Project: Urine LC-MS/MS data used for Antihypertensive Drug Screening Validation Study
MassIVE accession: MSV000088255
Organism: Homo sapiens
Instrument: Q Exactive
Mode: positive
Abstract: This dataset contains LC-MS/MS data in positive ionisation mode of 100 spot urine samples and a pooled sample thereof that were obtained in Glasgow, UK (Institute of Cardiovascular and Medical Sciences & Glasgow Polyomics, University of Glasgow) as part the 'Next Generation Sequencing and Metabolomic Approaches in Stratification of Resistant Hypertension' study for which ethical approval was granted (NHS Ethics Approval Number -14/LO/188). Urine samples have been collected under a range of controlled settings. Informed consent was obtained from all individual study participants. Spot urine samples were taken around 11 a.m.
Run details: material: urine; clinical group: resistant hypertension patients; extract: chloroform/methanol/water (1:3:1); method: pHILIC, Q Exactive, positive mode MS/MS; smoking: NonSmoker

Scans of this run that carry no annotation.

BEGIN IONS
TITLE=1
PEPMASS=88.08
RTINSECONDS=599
70.0650 100
71.0492 6
END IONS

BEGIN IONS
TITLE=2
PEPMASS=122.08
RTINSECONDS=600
58.0655 6
61.0398 100
62.0370 37
62.0430 60
END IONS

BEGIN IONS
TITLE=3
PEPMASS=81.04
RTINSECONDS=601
53.9978 33
54.0343 100
END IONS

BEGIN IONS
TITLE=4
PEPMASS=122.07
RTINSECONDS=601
61.0398 100
62.0370 39
62.0430 54
END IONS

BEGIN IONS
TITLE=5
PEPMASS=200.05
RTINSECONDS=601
56.9652 100
63.9870 3
69.0699 3
98.9867 7
116.9971 34
135.0082 82
140.0147 3
153.0183 9
158.0248 9
169.0768 6
177.0288 24
182.0760 4
END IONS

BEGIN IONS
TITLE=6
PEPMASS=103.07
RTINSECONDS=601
61.0399 100
62.0371 30
62.0431 47
END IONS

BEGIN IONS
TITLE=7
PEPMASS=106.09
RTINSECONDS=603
58.0656 100
88.0753 5
89.0835 10
END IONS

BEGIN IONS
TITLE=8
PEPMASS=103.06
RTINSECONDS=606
61.0398 100
62.0370 29
62.0431 49
END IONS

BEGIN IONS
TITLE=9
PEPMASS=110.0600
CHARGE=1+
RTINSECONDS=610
65.0387 32
77.9019 6
82.0653 11
110.0596 100
END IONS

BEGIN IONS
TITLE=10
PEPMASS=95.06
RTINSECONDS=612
53.9978 100
54.0343 48
68.0496 5
72.0224 3
95.0601 34
END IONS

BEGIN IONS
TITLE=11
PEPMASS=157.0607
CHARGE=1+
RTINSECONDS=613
81.0448 7
82.0526 44
83.0600 32
111.0553 100
113.1070 4
157.0608 31
END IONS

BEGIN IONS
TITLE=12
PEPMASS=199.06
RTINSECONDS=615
53.0026 6
53.0389 20
55.0179 22
55.0547 13
56.9651 4
57.0337 37
61.0284 7
62.9899 12
63.0645 5
65.0058 21
67.9847 4
69.0335 100
69.0700 83
71.0128 9
71.0493 55
73.0282 6
81.0004 9
81.0336 67
91.0543 6
93.0700 9
99.0437 94
111.1163 47
116.9969 5
117.0546 30
123.0560 25
135.0082 8
135.0647 6
135.0796 11
149.0764 5
155.0691 6
163.0418 7
163.0753 7
181.0525 41
181.0710 20
END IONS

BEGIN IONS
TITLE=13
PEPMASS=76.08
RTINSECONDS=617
58.0656 100
59.0731 61
END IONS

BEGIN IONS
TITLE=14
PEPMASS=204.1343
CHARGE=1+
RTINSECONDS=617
57.0449 15
70.0649 3
71.0494 36
71.0601 34
84.0444 3
88.0753 3
88.0870 2
96.0442 1
99.0437 4
117.0545 4
126.0553 1
134.0815 11
138.0555 3
144.0651 2
158.1285 25
204.1330 100
END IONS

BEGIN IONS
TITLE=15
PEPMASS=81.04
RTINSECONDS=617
53.9977 21
54.0343 100
END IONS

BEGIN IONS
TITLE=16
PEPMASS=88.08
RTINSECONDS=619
53.0389 4
70.0650 100
71.0492 7
END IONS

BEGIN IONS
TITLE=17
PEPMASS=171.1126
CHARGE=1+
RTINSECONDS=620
57.0575 10
72.0446 8
72.0806 8
84.0808 7
100.1125 4
108.0806 10
125.1078 100
171.1134 81
END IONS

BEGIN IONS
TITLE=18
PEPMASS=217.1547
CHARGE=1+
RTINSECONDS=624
67.0543 10
84.0811 100
85.0642 5
91.0543 3
130.0867 10
130.1233 7
135.0811 6
155.0691 6
175.1449 5
199.0966 3
217.1534 96
END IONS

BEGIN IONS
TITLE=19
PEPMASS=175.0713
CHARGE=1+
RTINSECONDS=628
53.0023 2
57.0337 5
61.0399 60
69.0336 12
70.0289 15
71.0129 16
84.0444 2
84.0802 8
85.0287 53
88.0393 3
97.0287 67
114.0553 5
115.0391 53
127.0506 2
129.1016 2
130.0502 8
175.0703 100
END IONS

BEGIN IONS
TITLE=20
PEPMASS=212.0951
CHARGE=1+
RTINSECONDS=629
53.0023 2
58.0652 15
59.0495 3
70.0649 2
72.0806 12
88.0756 4
90.0914 9
123.0108 14
141.0210 1
168.0682 4
212.0958 100
END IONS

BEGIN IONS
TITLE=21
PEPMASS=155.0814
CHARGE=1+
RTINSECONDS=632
68.0493 9
81.0448 24
83.0600 2
95.0601 9
98.9842 7
109.0396 43
109.0764 48
110.0839 35
111.0919 5
114.0657 14
114.0911 4
137.0719 7
155.0820 100
END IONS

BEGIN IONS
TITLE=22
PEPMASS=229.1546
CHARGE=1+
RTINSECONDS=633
58.0653 9
60.0811 6
68.0497 3
70.0651 77
96.0811 8
114.0554 4
142.0866 27
229.1533 100
END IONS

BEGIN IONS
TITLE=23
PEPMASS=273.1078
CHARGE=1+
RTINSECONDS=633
81.0448 63
95.0601 30
123.0548 73
141.0655 100
273.1081 5
END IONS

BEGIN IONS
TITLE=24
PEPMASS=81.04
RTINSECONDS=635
53.9978 34
54.0343 100
END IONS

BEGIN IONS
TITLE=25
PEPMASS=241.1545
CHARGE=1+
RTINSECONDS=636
58.0652 32
70.0651 7
84.0811 14
98.0960 2
128.1072 2
144.1012 2
168.1010 2
196.0959 5
241.1532 100
END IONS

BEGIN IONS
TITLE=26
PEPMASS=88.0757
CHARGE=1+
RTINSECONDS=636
70.0650 77
71.0492 4
88.0753 100
END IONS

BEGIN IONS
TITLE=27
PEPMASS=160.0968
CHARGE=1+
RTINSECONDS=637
58.0652 14
70.0649 2
82.0652 1
88.0754 23
100.0754 1
102.0547 2
160.0967 100
END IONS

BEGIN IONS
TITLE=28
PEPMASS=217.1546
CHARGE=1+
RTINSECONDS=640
56.0499 5
58.0655 3
67.0546 9
69.0700 3
84.0812 97
85.0643 4
86.0960 4
91.0544 4
93.0700 4
114.1281 5
126.0917 4
129.1378 3
130.0870 11
130.1219 7
135.0812 4
175.1452 10
217.1535 100
END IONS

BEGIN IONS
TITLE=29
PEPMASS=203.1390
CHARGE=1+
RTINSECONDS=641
58.0652 6
72.0446 8
98.0602 5
100.0756 100
125.1079 5
126.0917 11
185.1289 4
203.1381 45
END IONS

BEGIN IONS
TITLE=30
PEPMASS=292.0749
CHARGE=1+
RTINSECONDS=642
65.0388 76
67.0415 36
80.0491 7
92.0497 10
93.0334 17
93.0445 3
93.0572 3
94.0529 30
95.0602 24
96.0443 8
108.0444 38
134.0596 45
136.0755 3
150.0549 3
157.0067 3
167.0599 6
183.0797 4
184.0876 19
185.0718 6
198.0221 63
226.0753 3
226.0976 32
292.0732 100
END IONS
